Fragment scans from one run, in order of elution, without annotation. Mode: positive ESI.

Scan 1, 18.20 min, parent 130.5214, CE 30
70.0175   999; 71.8192   549; 73.3961   553; 75.5660   582; 97.0096   770; 102.2762   599; 102.4655   543; 103.2221   710; 109.1622   644; 113.1412   631

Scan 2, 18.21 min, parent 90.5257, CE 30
57.9354   251; 59.9308   55; 65.0391   46; 72.0812   61; 72.9375   139; 73.9379   39; 74.9380   38; 78.9992   46; 84.9460   42; 87.0041   137; 88.0042   999; 89.0019   148

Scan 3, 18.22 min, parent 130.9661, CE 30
54.0038   517; 85.0072   547; 88.0041   999; 97.0096   957; 110.9797   538; 111.0198   636; 127.9339   555; 128.1002   580

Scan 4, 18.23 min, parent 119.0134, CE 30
55.8688   999; 63.1020   964; 70.0228   960; 99.8300   942; 109.4604   962

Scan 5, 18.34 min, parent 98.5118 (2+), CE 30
55.0549   227; 56.9428   302; 56.9655   85; 57.7903   72; 57.9354   806; 63.5740   69; 65.0256   71; 70.0657   154; 72.9376   609; 79.0546   334; 81.0702   999; 87.0043   541; 88.0043   219; 89.9637   76; 90.9477   241; 96.0092   138; 97.0092   173; 98.5119   191; 113.9638   578; 115.9642   230; 116.9719   200; 131.9741   255

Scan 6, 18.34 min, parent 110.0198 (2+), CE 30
50.8545   603; 55.0973   542; 73.9348   597; 81.4090   564; 97.4254   999; 121.9945   675

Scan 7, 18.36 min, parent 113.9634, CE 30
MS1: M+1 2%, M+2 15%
52.4671   857; 58.4176   715; 97.4220   999; 108.3951   828

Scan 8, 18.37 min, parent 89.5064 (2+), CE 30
55.9350   47; 72.9375   261; 75.4964   41; 77.9991   54; 86.5054   33; 87.0041   823; 87.5056   39; 88.0042   52; 96.0093   131; 97.0095   35; 98.5120   188; 108.9582   112; 110.0199   34; 113.9636   999; 115.9640   75; 116.9720   38; 131.9741   559; 133.9746   33; 154.9901   146

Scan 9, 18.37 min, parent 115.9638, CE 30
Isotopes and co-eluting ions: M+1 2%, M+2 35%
55.0453   545; 70.0699   999; 85.9438   632; 111.8702   553

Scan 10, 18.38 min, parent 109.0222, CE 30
54.4928   766; 59.8236   801; 62.1849   806; 67.6376   937; 75.5646   861; 97.4246   999

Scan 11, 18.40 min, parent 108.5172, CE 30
59.7688   616; 70.5262   645; 70.6353   999; 88.1337   805

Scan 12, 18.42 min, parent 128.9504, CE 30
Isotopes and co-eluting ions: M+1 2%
50.3573   909; 50.5063   872; 60.8920   906; 70.2478   872; 120.7050   991; 122.1618   999

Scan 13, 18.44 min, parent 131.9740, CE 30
62.5116   999; 64.3362   954; 66.6345   913; 95.9868   875; 97.4248   925; 120.2319   977

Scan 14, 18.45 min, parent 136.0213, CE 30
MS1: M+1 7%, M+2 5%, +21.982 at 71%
59.1524   247; 81.1413   259; 97.4231   288; 116.6330   271; 130.0895   292; 131.3805   269; 136.0213   999

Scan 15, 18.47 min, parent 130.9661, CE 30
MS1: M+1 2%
58.8288   829; 65.7037   854; 70.1373   821; 70.1407   974; 70.4592   925; 79.6954   845; 80.3005   999

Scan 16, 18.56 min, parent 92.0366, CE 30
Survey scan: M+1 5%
52.0188   289; 59.9307   247; 86.9870   138; 89.0020   999

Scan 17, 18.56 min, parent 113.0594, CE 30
58.6226   964; 59.1287   957; 67.6359   895; 79.4805   943; 86.0565   999

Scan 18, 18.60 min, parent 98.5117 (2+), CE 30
55.0548   151; 56.9428   148; 57.0340   140; 57.9353   283; 58.0659   72; 70.0654   180; 72.9375   454; 79.0545   216; 81.0701   999; 87.0040   587; 88.0042   148; 90.9477   163; 96.0092   71; 97.0096   121; 98.5114   78; 113.9635   370; 115.9642   132; 126.5682   77; 131.9741   201; 140.0101   85; 172.8525   80; 179.7796   73

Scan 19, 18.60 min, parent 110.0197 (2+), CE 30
66.3162   734; 69.6579   999; 74.0947   746; 88.1791   810; 97.4223   989; 108.1996   719; 117.8498   899; 135.1678   727; 172.2975   761

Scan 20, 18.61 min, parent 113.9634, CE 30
60.0283   564; 70.0253   999; 73.0341   635; 80.3479   772; 95.5068   639; 97.4231   768

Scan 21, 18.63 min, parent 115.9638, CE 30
67.7483   979; 81.3504   932; 93.1980   963; 102.4272   999

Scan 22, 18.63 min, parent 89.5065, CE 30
55.9350   69; 72.0813   33; 72.9376   330; 77.9991   74; 87.0041   999; 88.0040   60

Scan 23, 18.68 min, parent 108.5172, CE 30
50.1350   828; 58.5295   999; 68.3313   955; 70.7358   991; 104.5602   839

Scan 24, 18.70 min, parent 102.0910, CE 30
78.8476   999

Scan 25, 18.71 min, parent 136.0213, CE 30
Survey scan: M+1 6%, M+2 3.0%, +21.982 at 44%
53.2889   258; 70.3698   294; 97.4232   317; 99.7384   221; 136.0217   999

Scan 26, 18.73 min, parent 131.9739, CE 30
51.0539   999; 60.6967   926; 67.4673   855; 70.6763   936; 75.4911   896; 124.5597   866

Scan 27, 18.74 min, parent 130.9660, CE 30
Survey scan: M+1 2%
60.4743   921; 77.4727   922; 81.0561   999; 103.8636   930; 119.6970   911

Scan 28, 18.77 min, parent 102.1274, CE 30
69.3504   900; 69.3537   999; 77.6448   588; 78.2955   639; 88.9760   562; 97.4255   808

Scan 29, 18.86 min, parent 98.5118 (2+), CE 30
53.0391   66; 55.0549   217; 56.9428   102; 56.9654   78; 57.8200   64; 57.9354   248; 70.0655   232; 71.0496   93; 72.9376   329; 78.4186   66; 79.0546   239; 81.0701   999; 87.0041   438; 88.0043   109; 88.7010   68; 90.9476   160; 96.0094   89; 98.5116   83; 113.9637   388; 115.9637   82; 116.9721   107; 131.9739   147

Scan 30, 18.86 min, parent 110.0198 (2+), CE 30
60.0212   786; 78.3509   765; 80.2330   747; 100.9637   999; 136.6732   888; 145.7376   739; 182.3279   857

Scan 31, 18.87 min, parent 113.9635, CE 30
53.5482   481; 69.6561   999; 97.4248   878

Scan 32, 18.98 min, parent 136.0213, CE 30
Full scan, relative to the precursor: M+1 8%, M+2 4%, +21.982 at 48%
69.3541   331; 69.8445   389; 96.3511   346; 97.4245   424; 136.0218   999

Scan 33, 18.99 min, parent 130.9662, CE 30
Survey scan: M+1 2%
61.2862   999; 65.9114   803; 72.4382   976; 81.1623   911; 82.0609   855

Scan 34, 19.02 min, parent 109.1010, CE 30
59.3950   931; 82.1332   999; 97.8863   947

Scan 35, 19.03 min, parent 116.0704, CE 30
82.5914   999; 106.2155   940

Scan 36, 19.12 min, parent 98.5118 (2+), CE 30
53.0393   97; 55.0549   135; 57.0340   61; 57.9354   177; 68.7529   58; 70.0655   194; 71.0495   122; 72.9375   337; 77.4237   57; 79.0545   310; 81.0700   999; 87.0040   208; 88.0043   181; 90.9476   136; 95.5405   55; 97.0095   94; 98.5121   79; 104.7481   58; 113.9637   310; 115.9639   86; 131.9740   190; 166.2917   60

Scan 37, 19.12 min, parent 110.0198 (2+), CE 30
51.1651   844; 55.8281   974; 58.7621   773; 74.0813   973; 77.3823   999; 147.4627   983

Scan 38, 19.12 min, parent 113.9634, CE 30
58.6942   537; 69.6554   776; 73.8454   474; 97.4231   999

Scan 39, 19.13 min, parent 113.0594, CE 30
55.4460   999; 62.6954   804; 91.7953   809; 107.6749   837

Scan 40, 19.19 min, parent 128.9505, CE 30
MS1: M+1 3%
54.2207   576; 57.9981   482; 65.5957   425; 67.1729   443; 69.5954   999; 97.4256   808; 125.4825   509

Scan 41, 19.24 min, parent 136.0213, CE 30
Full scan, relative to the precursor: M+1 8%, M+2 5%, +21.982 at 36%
55.1201   330; 69.8438   405; 69.8850   371; 97.4240   680; 101.8032   370; 111.4540   359; 123.0790   316; 136.0213   999

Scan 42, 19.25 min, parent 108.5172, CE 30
51.2417   582; 52.7800   594; 63.7792   727; 70.2373   999; 71.1317   609; 74.8668   607; 92.6490   624; 106.4591   579

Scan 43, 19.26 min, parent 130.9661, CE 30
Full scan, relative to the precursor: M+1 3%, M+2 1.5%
62.4920   824; 70.5063   999; 78.6930   820; 97.9038   867; 99.8370   800

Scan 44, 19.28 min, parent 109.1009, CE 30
55.0791   999; 85.1133   952; 97.8305   941

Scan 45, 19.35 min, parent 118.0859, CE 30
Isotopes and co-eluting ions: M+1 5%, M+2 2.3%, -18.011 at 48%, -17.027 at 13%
55.9345   912; 97.4240   999

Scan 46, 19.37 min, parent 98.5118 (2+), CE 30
53.0392   59; 53.4398   44; 55.0549   157; 55.3288   55; 56.9428   107; 57.9353   215; 70.0656   163; 71.0495   127; 72.9375   292; 79.0546   270; 81.0700   999; 87.0040   192; 90.9475   92; 96.0091   54; 97.0095   96; 107.5838   52; 113.9636   245; 115.9641   72; 131.9739   96; 180.3832   58; 196.5358   51

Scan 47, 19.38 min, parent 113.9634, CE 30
52.3080   914; 68.4006   745; 87.9203   999

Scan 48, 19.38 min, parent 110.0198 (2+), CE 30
60.8436   914; 211.0600   999

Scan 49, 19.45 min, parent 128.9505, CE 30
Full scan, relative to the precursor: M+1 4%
55.8130   580; 57.3782   597; 68.3737   651; 69.5943   999; 72.1883   649; 88.6030   572; 97.4218   667

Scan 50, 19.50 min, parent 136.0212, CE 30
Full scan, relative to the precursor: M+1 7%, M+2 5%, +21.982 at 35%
51.9357   537; 74.3783   560; 97.9818   461; 136.0217   999

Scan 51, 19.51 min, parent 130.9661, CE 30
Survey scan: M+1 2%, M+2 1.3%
52.5057   815; 60.5974   777; 61.9159   825; 72.9377   892; 87.2770   788; 92.1936   918; 97.4262   999; 111.9199   818

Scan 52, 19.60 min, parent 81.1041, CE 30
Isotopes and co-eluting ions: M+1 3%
53.0392   74; 56.9654   70; 65.9940   53; 79.0545   202; 81.1042   999

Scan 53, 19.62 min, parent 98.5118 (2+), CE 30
53.0392   50; 55.0549   81; 56.9429   56; 57.9354   176; 64.1437   49; 70.0657   147; 71.0496   74; 72.9376   300; 79.0543   276; 81.0701   999; 87.0042   320; 90.9475   113; 96.0095   60; 97.0094   99; 98.5121   81; 113.9636   173; 115.9632   49; 116.9652   82; 116.9944   54; 131.9742   118; 142.1983   52; 154.9901   49

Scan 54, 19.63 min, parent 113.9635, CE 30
53.4982   999; 72.5118   944; 85.8697   897; 96.2647   892

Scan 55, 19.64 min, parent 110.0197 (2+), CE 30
69.6552   813; 87.6185   510; 97.4242   999; 98.5498   559

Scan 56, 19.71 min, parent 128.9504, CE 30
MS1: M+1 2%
51.7753   945; 55.7921   999; 69.5955   823; 82.2617   833; 124.5781   875

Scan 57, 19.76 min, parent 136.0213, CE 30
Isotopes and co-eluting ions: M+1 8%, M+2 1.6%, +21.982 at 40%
63.7267   258; 78.1033   290; 82.9646   278; 136.0216   999

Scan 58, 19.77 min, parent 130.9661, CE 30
51.9690   770; 66.5407   650; 70.9949   999; 78.9110   736; 97.4249   896; 118.4655   757

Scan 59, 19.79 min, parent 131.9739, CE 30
72.9376   999; 97.0611   712; 102.2236   598

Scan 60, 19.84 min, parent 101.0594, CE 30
73.4080   754; 90.2643   999

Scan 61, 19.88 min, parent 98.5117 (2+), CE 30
53.0392   41; 55.0548   136; 56.9428   91; 57.9353   149; 70.0530   63; 70.0656   98; 71.0495   81; 72.9375   334; 79.0544   276; 81.0701   999; 87.0041   298; 88.0043   74; 90.9476   104; 98.5119   106; 108.9584   53; 113.9637   254; 115.9636   62; 116.9654   52; 116.9727   46; 116.9946   65; 131.9739   138; 191.6477   44

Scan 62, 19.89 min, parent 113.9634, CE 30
62.9132   937; 107.9500   999

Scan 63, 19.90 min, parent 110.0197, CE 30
51.8933   627; 52.1855   625; 62.9231   538; 69.6556   999; 71.0279   559; 72.7772   592; 81.7569   703; 97.4240   808

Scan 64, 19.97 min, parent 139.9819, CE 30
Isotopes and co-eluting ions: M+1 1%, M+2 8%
80.9456   197; 84.1047   130; 116.9657   999; 139.9821   535

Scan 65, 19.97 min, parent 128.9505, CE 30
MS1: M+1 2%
59.3425   642; 60.8456   675; 61.0389   622; 68.6385   606; 69.5949   999; 87.4574   612; 90.4916   815; 91.6254   657

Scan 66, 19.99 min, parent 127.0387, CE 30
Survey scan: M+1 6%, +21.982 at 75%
58.6133   788; 73.2206   689; 88.6371   732; 90.2618   810; 93.4879   637; 97.4233   999; 98.2990   659; 108.0519   729

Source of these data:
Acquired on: Thermo Scientific Q Exactive Plus
Accession: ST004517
